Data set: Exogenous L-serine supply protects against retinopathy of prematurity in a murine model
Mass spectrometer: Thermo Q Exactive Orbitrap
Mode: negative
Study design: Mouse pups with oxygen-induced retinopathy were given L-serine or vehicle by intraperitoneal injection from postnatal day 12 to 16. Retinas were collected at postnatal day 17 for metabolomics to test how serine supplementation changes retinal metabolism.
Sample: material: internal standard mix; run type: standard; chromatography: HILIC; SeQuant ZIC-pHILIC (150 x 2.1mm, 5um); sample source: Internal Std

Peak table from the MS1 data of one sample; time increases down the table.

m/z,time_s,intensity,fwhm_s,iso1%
107.0549,85,6.7e4,40,-
214.0722,86,1.1e5,184,-
200.0929,86,1.1e5,188,-
84.0191,86,6.2e4,184,-
239.1039,86,6.0e4,155,-
227.1039,86,5.6e4,153,-
106.0196,88,1.8e5,22,-
119.0601,88,1.2e5,188,-
120.0190,88,8.8e4,191,-
132.0383,88,5.7e4,148,-
152.0451,89,7.0e4,186,-
150.0295,89,6.3e4,123,-
163.0612,101,7.5e5,184,-
150.0659,101,4.3e5,188,-
198.0772,101,2.1e5,188,-
117.0193,101,1.1e5,113,-
204.0878,101,1.0e5,187,-
135.0299,101,8.8e4,188,-
211.0725,101,8.3e4,186,-
255.0990,101,5.5e4,187,-
205.0719,101,5.2e4,88,-
159.0662,103,4.0e5,188,-
177.0768,103,2.3e5,186,-
106.0199,103,2.1e5,17,-
187.0612,103,1.7e5,184,-
210.0773,103,1.3e5,186,-
183.0663,103,1.3e5,158,-
133.0394,103,1.2e5,154,-
165.0768,103,1.2e5,190,-
174.0659,103,1.0e5,124,-
196.0616,103,8.5e4,187,-
199.0724,103,7.6e4,125,-
169.0506,103,7.5e4,184,-
147.0298,103,7.2e4,130,-
110.0428,103,7.2e4,186,-
107.0148,103,6.4e4,20,-
94.0287,103,5.7e4,110,-
115.0288,103,5.7e4,48,-
146.0458,103,5.4e4,154,-
223.0726,103,5.2e4,135,-
178.0608,103,5.2e4,155,-
187.0805,103,4.4e4,158,-
131.0430,103,4.3e4,137,-
98.0348,104,6.2e4,173,-
229.0832,108,8.2e4,175,-
106.0591,113,1.8e5,8,-
91.0289,114,1.3e6,187,-
148.0503,114,6.4e5,186,-
147.0662,114,4.1e5,186,-
134.0346,114,4.1e5,188,6
175.0612,114,2.9e5,187,12
173.0819,114,1.8e5,188,-
184.0615,114,1.5e5,157,-
173.0455,114,1.3e5,186,-
134.0710,114,1.2e5,188,-
188.0564,114,1.1e5,182,-
135.0550,114,1.0e5,187,-
148.0614,114,9.4e4,186,-
151.0611,114,7.6e4,186,-
200.0565,114,7.5e4,184,-
166.0608,114,7.0e4,160,-
241.0832,114,5.5e4,111,-
122.0710,114,5.0e4,188,-
82.0398,116,7.0e5,186,-
111.0551,116,1.4e5,188,-
79.0290,116,6.0e4,179,-
107.0153,117,5.9e4,16,-
92.0242,118,8.6e5,184,-
130.0397,118,7.9e5,184,-
105.0445,118,5.1e5,190,-
172.0615,118,2.8e5,186,-
162.0659,118,2.5e5,188,-
106.0201,118,2.1e5,17,-
202.0721,118,1.8e5,186,-
161.0455,118,1.5e5,183,-
201.0769,118,1.1e5,187,-
162.0771,118,1.1e5,184,-
212.0930,118,1.0e5,190,-
228.0879,118,9.2e4,184,-
142.0397,118,8.8e4,153,-
203.0926,118,8.7e4,188,-
187.0723,118,6.5e4,184,-
159.0298,118,6.4e4,136,-
119.0350,118,5.9e4,183,-
94.0399,118,5.8e4,66,-
170.0459,118,4.9e4,183,-
158.0346,118,4.7e4,186,-
106.0598,120,1.7e5,12,-
83.0238,122,2.0e6,159,-
81.0446,124,3.9e5,187,-
124.0503,124,3.2e5,170,-
108.0190,124,2.2e5,186,-
138.0659,124,2.0e5,188,-
108.0383,124,1.9e5,306,-
216.0879,124,1.4e5,186,-
161.0819,124,1.3e5,186,11
174.0771,124,1.2e5,184,-
108.0554,124,1.2e5,184,-
185.0819,124,1.2e5,187,-
230.1036,124,6.9e4,186,-
